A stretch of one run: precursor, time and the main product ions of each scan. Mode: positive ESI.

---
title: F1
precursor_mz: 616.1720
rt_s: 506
m_z: [337.1074, 338.1002, 446.3174, 486.1486, 537.5986, 555.1734, 557.1645, 558.1613, 559.1617, 616.1763]
I: [19, 13, 15, 14, 14, 20, 61, 30, 20, 100]

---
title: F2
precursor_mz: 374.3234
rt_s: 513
m_z: [107.9681, 177.9768, 203.9147, 204.1137, 255.2331, 320.1049, 338.9947, 349.0052, 353.7168, 374.3238]
I: [15, 20, 13, 14, 77, 14, 25, 16, 15, 100]

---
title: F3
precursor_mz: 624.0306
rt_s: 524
m_z: [331.9547, 373.9651, 393.9734, 415.9717, 455.9847, 475.9931, 477.9913, 540.0021, 558.0103, 622.0283]
I: [3, 3, 4, 4, 4, 8, 5, 11, 8, 100]

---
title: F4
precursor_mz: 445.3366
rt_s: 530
m_z: [137.9906, 180.9575, 278.9812, 282.8841, 296.0002, 407.3887, 408.1161, 410.0644, 437.3318, 445.3399]
I: [9, 10, 9, 8, 8, 9, 10, 8, 8, 100]

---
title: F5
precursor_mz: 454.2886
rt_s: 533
m_z: [235.9707, 298.9074, 306.1281, 313.2736, 314.2745, 357.9815, 381.9183, 426.7543, 445.2249, 452.2697]
I: [8, 10, 9, 100, 10, 10, 9, 10, 9, 8]

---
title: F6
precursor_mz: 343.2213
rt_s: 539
m_z: [105.0318, 190.9464, 198.0544, 232.9245, 271.2034, 292.6880, 300.8683, 320.6616, 341.2069, 343.2245]
I: [8, 7, 8, 7, 10, 8, 9, 10, 8, 100]

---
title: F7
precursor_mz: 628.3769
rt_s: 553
m_z: [122.0581, 152.0704, 188.0923, 220.0365, 466.3331, 544.3365, 545.3446, 592.3586, 610.3720, 628.3811]
I: [66, 38, 68, 30, 59, 71, 34, 69, 46, 100]

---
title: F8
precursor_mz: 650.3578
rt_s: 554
m_z: [308.0509, 339.2179, 427.2634, 428.7956, 445.2679, 453.7985, 535.2472, 593.3452, 605.4631, 650.3607]
I: [14, 11, 10, 12, 42, 11, 10, 10, 10, 100]

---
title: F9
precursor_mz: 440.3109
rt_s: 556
m_z: [156.9008, 210.9456, 379.2579, 397.2697, 398.2754, 420.3668, 422.3037, 438.2886, 438.3730, 440.3135]
I: [9, 9, 22, 100, 18, 12, 53, 14, 11, 65]

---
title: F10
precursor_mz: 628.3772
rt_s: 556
m_z: [122.0602, 188.0921, 220.0356, 542.3145, 544.3400, 590.3553, 592.3591, 593.3672, 610.3679, 628.3805]
I: [25, 40, 29, 23, 38, 28, 57, 23, 32, 100]

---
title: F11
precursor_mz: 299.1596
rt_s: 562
m_z: [136.9321, 140.9143, 240.2735, 248.1355, 255.2172, 257.1444, 257.2625, 258.2778, 282.3087, 299.1624]
I: [13, 6, 6, 8, 7, 8, 7, 22, 9, 100]

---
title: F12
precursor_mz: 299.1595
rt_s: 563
m_z: [136.9310, 154.9548, 177.0963, 217.1209, 225.0781, 225.1199, 257.1249, 258.2797, 279.2304, 299.1609]
I: [15, 10, 10, 10, 11, 10, 11, 17, 10, 100]

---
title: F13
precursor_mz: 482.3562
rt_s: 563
m_z: [104.1062, 124.9992, 166.0626, 184.0703, 185.0730, 421.2139, 421.2668, 441.2317, 457.2307, 482.3579]
I: [38, 27, 29, 13, 20, 20, 14, 13, 17, 100]

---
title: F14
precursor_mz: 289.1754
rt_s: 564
m_z: [153.0037, 163.1490, 169.0534, 170.9997, 188.9221, 229.1962, 241.9294, 274.8576, 287.3173, 289.1760]
I: [9, 11, 9, 9, 9, 18, 9, 9, 15, 100]

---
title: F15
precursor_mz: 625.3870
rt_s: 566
m_z: [331.9547, 415.9728, 475.9912, 476.9941, 477.9927, 540.0102, 541.0075, 622.0289, 623.0299, 625.3917]
I: [9, 6, 7, 7, 7, 6, 11, 100, 49, 13]

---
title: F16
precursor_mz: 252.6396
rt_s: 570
m_z: [130.9999, 136.9300, 140.9496, 154.9434, 190.9600, 192.9560, 195.1774, 210.9686, 234.2039, 236.9837]
I: [19, 100, 24, 57, 24, 25, 21, 21, 24, 21]

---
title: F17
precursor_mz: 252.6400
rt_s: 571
m_z: [118.9196, 121.9193, 136.9306, 148.0812, 153.0285, 154.9403, 172.9523, 195.1023, 210.9665, 250.1080]
I: [51, 13, 100, 12, 12, 63, 26, 11, 14, 11]

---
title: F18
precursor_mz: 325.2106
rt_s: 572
m_z: [123.9516, 158.8889, 241.1286, 280.7557, 285.2756, 290.1027, 296.0789, 310.1487, 323.1917, 325.2114]
I: [19, 17, 19, 17, 21, 18, 17, 17, 17, 100]

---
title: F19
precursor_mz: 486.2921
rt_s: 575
m_z: [105.0340, 106.0378, 144.1359, 425.2400, 427.1037, 427.2532, 443.2544, 444.0927, 445.0998, 486.2943]
I: [18, 14, 14, 24, 17, 20, 79, 17, 16, 100]

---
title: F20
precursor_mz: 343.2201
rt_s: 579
m_z: [105.0333, 106.0358, 144.1097, 159.1173, 163.0751, 164.0783, 264.0547, 278.0511, 307.1213, 341.2081]
I: [43, 6, 3, 4, 100, 13, 3, 3, 4, 8]

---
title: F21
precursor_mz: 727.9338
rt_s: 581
m_z: [155.1010, 339.2950, 365.1337, 383.1186, 399.0839, 405.0099, 622.0442, 664.9664, 725.4290, 727.9340]
I: [9, 9, 16, 17, 9, 9, 10, 8, 10, 100]

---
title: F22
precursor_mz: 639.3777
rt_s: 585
m_z: [133.1040, 177.1096, 221.1412, 243.1478, 341.2077, 365.1361, 547.3418, 592.7011, 637.3978, 639.3810]
I: [11, 10, 10, 12, 38, 14, 12, 10, 10, 100]

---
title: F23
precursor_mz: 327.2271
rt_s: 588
m_z: [152.9988, 203.0939, 248.0285, 273.0525, 284.9326, 287.8695, 304.1761, 311.9460, 325.2154, 327.2283]
I: [11, 8, 9, 8, 9, 9, 9, 10, 20, 100]

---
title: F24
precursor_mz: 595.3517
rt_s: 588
m_z: [155.1034, 175.0890, 199.1173, 313.2091, 335.2742, 481.8397, 573.8547, 592.3517, 592.4340, 595.3521]
I: [12, 10, 9, 10, 12, 10, 11, 10, 10, 100]

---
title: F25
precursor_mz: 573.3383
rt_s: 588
m_z: [124.0823, 199.1257, 229.9135, 237.1367, 327.2331, 530.0522, 562.8615, 567.2896, 570.8607, 573.3397]
I: [20, 15, 14, 20, 16, 16, 20, 15, 15, 100]

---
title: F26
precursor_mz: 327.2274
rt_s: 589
m_z: [129.0662, 177.0697, 186.9577, 244.0608, 267.2649, 297.1172, 303.1717, 325.1648, 325.2154, 327.2286]
I: [9, 9, 10, 9, 9, 11, 9, 10, 23, 100]

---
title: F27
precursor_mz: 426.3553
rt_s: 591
m_z: [139.1102, 160.9879, 199.1426, 199.9297, 342.7827, 381.0472, 385.2701, 391.4749, 424.2743, 426.3556]
I: [13, 13, 14, 13, 12, 14, 14, 12, 12, 100]

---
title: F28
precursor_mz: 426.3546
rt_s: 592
m_z: [109.0996, 121.0637, 203.0230, 264.2745, 337.2121, 363.0372, 365.8677, 367.2817, 414.5091, 426.3564]
I: [10, 8, 8, 11, 19, 9, 7, 12, 10, 100]

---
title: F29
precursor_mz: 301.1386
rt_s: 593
m_z: [118.9207, 136.9392, 147.1115, 147.1284, 187.2245, 193.1556, 241.1902, 258.2703, 297.0692, 301.1399]
I: [5, 6, 5, 5, 5, 5, 5, 5, 5, 100]

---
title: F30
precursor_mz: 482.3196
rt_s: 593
m_z: [194.0362, 231.2073, 239.9740, 242.8188, 341.3035, 342.3089, 386.8305, 454.9737, 457.2944, 468.9050]
I: [10, 9, 11, 10, 100, 24, 10, 10, 10, 11]

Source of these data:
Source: Fusobacterium periodonticum
MS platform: maXis
Run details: material: biofilm extract
Project: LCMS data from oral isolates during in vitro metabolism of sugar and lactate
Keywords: oral bacteria
